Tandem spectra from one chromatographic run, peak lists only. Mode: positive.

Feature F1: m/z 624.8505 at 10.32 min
Dominant: 158.964	216.922	226.951	622.037	623.025
Intermediate: 218.922	311.937	393.948	413.968	415.965	478.001	540.015	558.034	621.923

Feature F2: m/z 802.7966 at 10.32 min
Dominant: 200.950	226.951
Intermediate: 158.965	216.925	226.907	227.961	256.964	270.972	294.942	326.876	336.919	362.925	404.916	430.914

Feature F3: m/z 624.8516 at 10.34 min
Dominant: 158.964	216.922	226.953	540.010	622.038
Intermediate: 200.953	216.879	218.928	394.982	415.977	540.997	558.006	622.938	623.039

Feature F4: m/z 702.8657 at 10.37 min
Dominant: 226.950
Intermediate: 158.964	294.938	362.928
Minor: 216.915	227.954	430.915

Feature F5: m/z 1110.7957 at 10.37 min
Dominant: 226.950	362.926	430.909
Intermediate: 135.001	158.957	200.949	216.922	294.937	428.934	498.891	566.884	634.873	702.858	770.821

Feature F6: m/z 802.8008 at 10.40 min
Dominant: 226.951
Intermediate: 134.997	158.960	200.949	216.928	270.973	294.923	336.931	352.900	362.924	394.875	404.924	430.920	498.910

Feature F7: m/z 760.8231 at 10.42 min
Dominant: 184.074	216.922	226.951
Intermediate: 135.003	158.962	185.071	200.955	218.922	227.954	284.911	352.906	354.898	420.879	430.924

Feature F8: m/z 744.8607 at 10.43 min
Dominant: 200.952	270.979	336.927
Intermediate: 135.002	158.959	201.950	226.944	337.928	404.917
Minor: 268.908	268.964	336.865	472.921	678.608

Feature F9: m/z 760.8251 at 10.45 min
Dominant: 184.072	216.923	226.952
Intermediate: 158.967	200.945	218.920	270.979	284.908	294.927	336.923	352.890	362.926	422.879
Minor: 135.007

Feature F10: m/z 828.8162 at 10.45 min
Dominant: 216.920	226.952
Intermediate: 158.962	200.949	218.903	226.906	270.982	294.940	352.893	362.925	420.883	422.902	430.914
Minor: 352.806

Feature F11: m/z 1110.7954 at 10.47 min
Dominant: 226.950	362.924	430.907	498.901	566.882
Intermediate: 158.963	294.933	362.878	430.839	634.885	702.844	702.874	770.858	780.557

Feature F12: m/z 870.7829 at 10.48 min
Dominant: 226.951
Intermediate: 158.962	218.925	227.960	294.936	336.928	362.921	430.907	464.889
Minor: 200.953	216.909	270.972	394.890	400.030

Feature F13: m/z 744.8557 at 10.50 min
Dominant: 200.951	226.944	270.972
Intermediate: 134.999	158.954	158.966	200.908	201.961	336.924	404.905	472.903	678.601
Minor: 162.052	337.937

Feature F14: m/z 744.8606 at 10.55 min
Dominant: 200.951	270.975	336.920
Intermediate: 135.004	158.964	201.959	226.943	268.936	336.860	338.976	360.312	404.906	472.876	678.593

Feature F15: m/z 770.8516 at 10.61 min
Dominant: 226.951
Intermediate: 158.963	294.937	362.927	430.912
Minor: 200.952	227.956

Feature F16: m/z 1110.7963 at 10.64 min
Dominant: 226.950	362.927	430.913	498.902	566.892	634.873	702.873
Intermediate: 158.962	294.942	430.851	431.912	566.879	702.845	770.852

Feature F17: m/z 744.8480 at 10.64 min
Dominant: 200.951	226.951	270.975	336.923
Intermediate: 135.002	158.952	158.971	160.922	216.921	226.895	294.936	362.905	404.905	678.599

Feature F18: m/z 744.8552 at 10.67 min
Dominant: 135.000	200.951	226.953	270.978	336.929
Intermediate: 158.910	158.962	176.064	227.953	268.953	404.910	406.957	678.539	741.573

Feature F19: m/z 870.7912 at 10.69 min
Dominant: 158.963	226.952
Intermediate: 200.949	226.891	227.954	270.969	294.920	294.954	336.932	362.927	394.959	420.894	430.908	498.914

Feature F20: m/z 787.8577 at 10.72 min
Dominant: 158.960	226.953
Intermediate: 107.966	176.068	184.068	200.947	243.940	244.969	270.978	294.938	312.040	362.925	379.909	380.937

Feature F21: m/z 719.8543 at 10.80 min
Dominant: 158.962	226.951
Intermediate: 174.951	176.061	200.952	227.948	243.942	244.953	244.979	294.937	310.919	312.034	362.923	420.870

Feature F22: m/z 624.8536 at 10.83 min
Dominant: 158.963	216.923	226.951	622.031
Intermediate: 135.001	200.951	218.914	413.961	456.994	540.011	558.020	621.935	623.031
Minor: 352.899

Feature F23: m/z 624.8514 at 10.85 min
Dominant: 226.952	622.036	623.038
Intermediate: 135.004	158.963	200.948	216.923	218.916	245.931	476.005	477.999	540.007	621.919	622.984

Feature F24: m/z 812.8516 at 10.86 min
Dominant: 158.963	200.953	226.951	270.977
Intermediate: 135.005	200.907	202.987	268.957	336.922	354.895	362.927	404.908	406.943	472.903

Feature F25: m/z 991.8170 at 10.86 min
Dominant: 158.962	226.951
Intermediate: 135.004	200.951	243.944	270.970	294.945	312.047	362.908	379.921	380.956	430.860	430.916	447.906

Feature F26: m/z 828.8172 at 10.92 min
Dominant: 216.919	226.948
Intermediate: 135.000	158.962	200.951	218.918	270.974	352.891	362.920	416.985	420.882	422.884	430.914	692.617

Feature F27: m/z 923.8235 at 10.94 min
Dominant: 226.952
Intermediate: 158.966	200.944	226.900	227.952	243.933	270.983	294.938	362.901	362.931	379.914	380.927	430.908	447.901

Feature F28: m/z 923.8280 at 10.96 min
Dominant: 226.950	430.903
Intermediate: 158.958	200.955	227.956	243.929	243.949	311.922	312.042	336.930	362.920	379.921	447.906	448.956

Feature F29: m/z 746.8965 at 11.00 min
Dominant: 135.001	200.949	226.949	270.977
Intermediate: 132.986	158.961	269.979	270.897	270.940	271.971	336.916	362.927	404.917	406.956

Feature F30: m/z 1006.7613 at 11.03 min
Dominant: 226.950	270.975	362.921	430.914
Intermediate: 134.997	158.963	226.902	227.959	243.946	336.906	406.941	634.890	702.865	734.815

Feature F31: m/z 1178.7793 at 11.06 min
Dominant: 226.950	362.924	430.912	498.899	566.889	634.877
Intermediate: 158.966	227.954	270.974	431.919	635.877	702.853	770.803	770.851

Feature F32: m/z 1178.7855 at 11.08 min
Dominant: 226.950	362.916	430.910	498.898	566.886	634.866
Intermediate: 158.962	270.980	294.942	362.875	540.876	702.881	770.851	838.853

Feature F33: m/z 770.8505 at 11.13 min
Dominant: 226.951
Intermediate: 158.962	294.942	362.925	430.917
Minor: 227.956

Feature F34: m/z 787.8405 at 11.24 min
Dominant: 158.967	226.952
Intermediate: 135.000	184.074	200.953	216.923	243.939	244.980	270.970	308.887	310.933	311.014	312.050	379.925

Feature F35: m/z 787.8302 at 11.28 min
Dominant: 226.950
Intermediate: 158.963	184.068	200.944	243.936	244.970	294.940	310.918	311.012	312.043	362.919	379.925	380.932	430.906

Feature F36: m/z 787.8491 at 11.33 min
Dominant: 158.964	226.949
Intermediate: 176.071	184.069	200.944	243.945	244.974	310.919	311.004	312.041	314.990	362.915	379.900	430.909

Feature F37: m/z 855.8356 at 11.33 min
Dominant: 226.948
Intermediate: 135.002	158.967	162.040	175.032	200.958	243.936	244.975	270.977	294.940	311.927	312.037	362.921	447.905

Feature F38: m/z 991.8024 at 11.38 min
Dominant: 226.948
Intermediate: 158.967	200.939	270.973	311.008	311.935	315.015	352.876	362.929	379.908	430.909	447.876	447.909	515.901

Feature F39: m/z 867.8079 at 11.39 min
Dominant: 226.949
Intermediate: 134.998	158.961	226.915	227.954	294.939	322.987	336.926	362.924	392.912	394.893	430.909	566.880
Minor: 460.924

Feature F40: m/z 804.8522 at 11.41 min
Dominant: 226.950
Intermediate: 146.980	158.962	200.950	227.925	227.950	243.931	270.972	294.939	362.921	430.915	431.931	498.896	623.489

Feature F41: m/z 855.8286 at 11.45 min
Dominant: 226.951	362.931
Intermediate: 158.964	175.036	176.065	243.914	243.945	270.975	294.936	311.923	312.040	379.920	430.924	447.909

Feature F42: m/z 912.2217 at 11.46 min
Dominant: 158.959	226.952
Intermediate: 228.950	244.974	251.128	297.993	298.035	355.073	362.923	364.954	430.917	432.916	580.806	583.880

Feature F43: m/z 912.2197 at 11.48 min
Dominant: 158.960	226.951	362.935	912.218
Intermediate: 134.999	225.051	226.914	228.956	294.936	298.026	336.923	362.904	404.911	430.906

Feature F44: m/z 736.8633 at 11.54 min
Dominant: 158.963	226.953	362.923
Intermediate: 226.893	227.954	294.932	430.890	430.916	437.183	498.905	670.601
Minor: 270.983	465.934	670.077

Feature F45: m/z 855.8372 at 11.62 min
Dominant: 226.952
Intermediate: 158.963	176.068	200.951	226.900	243.940	270.972	294.945	310.991	311.901	311.998	312.042	362.923	447.905

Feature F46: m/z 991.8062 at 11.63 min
Dominant: 158.958	226.954	362.929
Intermediate: 176.063	243.939	294.932	379.921	430.901	437.167	447.900	448.947	477.008	498.896	515.892

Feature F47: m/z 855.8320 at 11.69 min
Dominant: 158.965	226.950	243.937
Intermediate: 176.064	200.956	227.955	244.979	270.973	311.011	312.033	362.926	379.927	430.917	447.924

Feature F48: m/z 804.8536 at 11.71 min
Dominant: 226.951	362.927
Intermediate: 158.959	227.950	265.958	270.973	294.903	294.940	430.913	498.893
Minor: 135.001	465.229	500.991	566.881

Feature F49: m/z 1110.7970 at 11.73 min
Dominant: 226.950	362.925	430.910	498.886	566.890
Intermediate: 135.001	158.963	294.943	430.848	431.928	566.828	634.872	702.870	770.862

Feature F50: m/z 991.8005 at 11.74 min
Dominant: 226.949
Intermediate: 158.960	200.954	243.944	270.970	294.888	294.943	311.926	312.046	362.928	430.911	447.910	498.911	515.892

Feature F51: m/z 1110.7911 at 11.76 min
Dominant: 226.948	362.923	430.910	498.902	566.894
Intermediate: 158.966	226.908	294.935	312.028	430.841	431.922	634.878	702.822	702.876

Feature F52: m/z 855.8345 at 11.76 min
Dominant: 226.951
Intermediate: 158.963	176.063	243.944	270.973	294.934	312.026	362.915	378.910	379.917	430.872	474.928	498.916	515.888

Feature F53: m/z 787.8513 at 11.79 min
Dominant: 226.948
Intermediate: 134.995	158.960	176.063	184.072	243.942	244.979	270.989	311.942	312.040	312.975	315.006	362.926	430.917

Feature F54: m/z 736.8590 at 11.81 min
Dominant: 226.953
Intermediate: 158.962	226.888	227.960	270.977	294.944	298.007	299.111	325.206	326.948	362.924	430.911	498.909	670.641

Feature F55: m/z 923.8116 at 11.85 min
Dominant: 226.951
Intermediate: 135.001	158.962	227.963	243.943	270.974	294.937	312.034	314.980	362.922	379.916	430.917	447.903	498.893

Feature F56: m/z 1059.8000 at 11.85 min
Dominant: 226.950
Intermediate: 135.005	158.964	270.973	294.931	362.928	379.913	430.910	447.824	447.907	450.995	498.897	515.888	566.889

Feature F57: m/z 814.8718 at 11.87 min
Dominant: 134.997	158.967	226.951	270.975
Intermediate: 200.952	226.908	268.957	269.989	271.976	336.941	338.961	362.929	406.935	407.937

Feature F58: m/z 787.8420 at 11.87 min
Dominant: 226.949
Intermediate: 158.963	176.028	176.066	200.952	243.911	243.941	270.973	294.933	311.007	315.000	336.933	362.931	430.909

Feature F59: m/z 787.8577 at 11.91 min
Dominant: 226.951
Intermediate: 158.937	158.966	176.066	184.079	200.952	243.939	244.974	270.971	310.994	312.041	362.936	379.918	500.880

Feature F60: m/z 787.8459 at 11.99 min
Dominant: 158.960	226.948	243.938
Intermediate: 135.002	175.031	176.063	200.946	244.979	270.975	311.919	312.030	362.928	430.908	582.999

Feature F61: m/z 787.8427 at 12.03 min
Dominant: 158.965	226.952	243.940
Intermediate: 134.999	176.059	184.072	200.957	226.897	244.984	294.936	311.931	312.045	362.898	362.930

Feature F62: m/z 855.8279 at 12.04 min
Dominant: 158.960	226.951
Intermediate: 176.056	200.959	227.953	243.924	243.944	270.982	311.926	312.031	362.925	379.917	430.911	447.893

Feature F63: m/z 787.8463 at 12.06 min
Dominant: 226.948
Intermediate: 158.964	184.070	200.947	242.923	243.941	244.966	270.981	294.948	311.930	362.920	379.905	430.909	447.888

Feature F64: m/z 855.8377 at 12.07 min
Dominant: 158.964	226.947
Intermediate: 200.950	227.954	243.931	294.943	312.038	312.921	362.927	363.926	379.914	380.946	430.913	447.894

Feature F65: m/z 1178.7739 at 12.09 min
Dominant: 226.948	362.926	430.905	498.896	566.890	634.860
Intermediate: 158.960	270.975	294.938	431.910	500.892	702.854	770.840	838.811

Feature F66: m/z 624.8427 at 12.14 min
Dominant: 216.921	226.949	622.026
Intermediate: 158.961	200.951	218.919	393.963	475.992	539.999	557.983	621.892	623.039
Minor: 216.890	477.976

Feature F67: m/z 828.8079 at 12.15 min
Dominant: 200.953	216.919	226.952
Intermediate: 158.963	218.915	294.939	352.898	362.910	404.917	420.886	430.900	488.859	556.842	556.883

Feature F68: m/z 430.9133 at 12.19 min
Dominant: 158.964	226.947
Intermediate: 148.077	159.964	251.129

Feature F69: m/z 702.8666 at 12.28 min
Dominant: 226.951
Intermediate: 158.965	362.923	430.911
Minor: 184.072	227.958	294.940

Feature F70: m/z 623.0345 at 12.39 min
Dominant: 393.963	477.993	540.004	558.016	623.035
Intermediate: 287.945	289.943	331.952	351.951	413.978	415.977	455.983	475.988	541.004

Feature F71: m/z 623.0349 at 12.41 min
Dominant: 477.990	540.008	558.020	623.032
Intermediate: 289.945	331.954	351.963	393.970	413.980	415.973	455.986	457.984	475.993	539.900

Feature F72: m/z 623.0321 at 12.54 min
Dominant: 393.966	475.994	477.988	540.006	558.018	623.031
Intermediate: 289.941	290.932	331.950	351.957	413.976	415.970	455.982	541.007

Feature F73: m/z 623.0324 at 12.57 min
Dominant: 477.991	540.005	558.015	623.034
Intermediate: 289.943	291.938	331.953	351.957	393.971	413.977	415.972	455.983	475.991	541.014

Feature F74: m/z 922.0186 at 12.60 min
Dominant: 922.018
Intermediate: 301.112	301.140	302.147	621.986	623.032	705.972

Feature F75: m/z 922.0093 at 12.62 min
Dominant: 922.010
Intermediate: 301.121	302.139	342.159	622.027	687.552	741.335	766.619

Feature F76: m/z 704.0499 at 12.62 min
Dominant: 644.011
Intermediate: 151.937	184.068	602.017	622.026	643.940	644.941	644.996
Minor: 400.852	432.866	622.983

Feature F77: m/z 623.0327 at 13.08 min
Dominant: 477.988	540.005	558.016	623.031
Intermediate: 331.954	351.956	373.959	393.968	413.973	415.973	455.987	475.990	478.987	541.008

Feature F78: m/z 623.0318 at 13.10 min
Dominant: 477.990	540.005	558.019	623.033
Intermediate: 289.943	331.953	351.958	353.954	393.969	413.975	415.971	455.989	475.991	541.010

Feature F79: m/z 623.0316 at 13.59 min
Dominant: 475.993	477.990	540.006	558.016	623.034
Intermediate: 289.941	331.953	351.958	393.969	413.976	415.971	455.985	457.979	541.010

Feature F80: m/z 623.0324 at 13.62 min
Dominant: 393.969	477.987	540.007	558.015	623.032
Intermediate: 125.991	289.943	331.955	351.959	413.976	415.970	455.987	475.995	541.008

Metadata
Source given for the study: animalia
Acquired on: maXis
Preparation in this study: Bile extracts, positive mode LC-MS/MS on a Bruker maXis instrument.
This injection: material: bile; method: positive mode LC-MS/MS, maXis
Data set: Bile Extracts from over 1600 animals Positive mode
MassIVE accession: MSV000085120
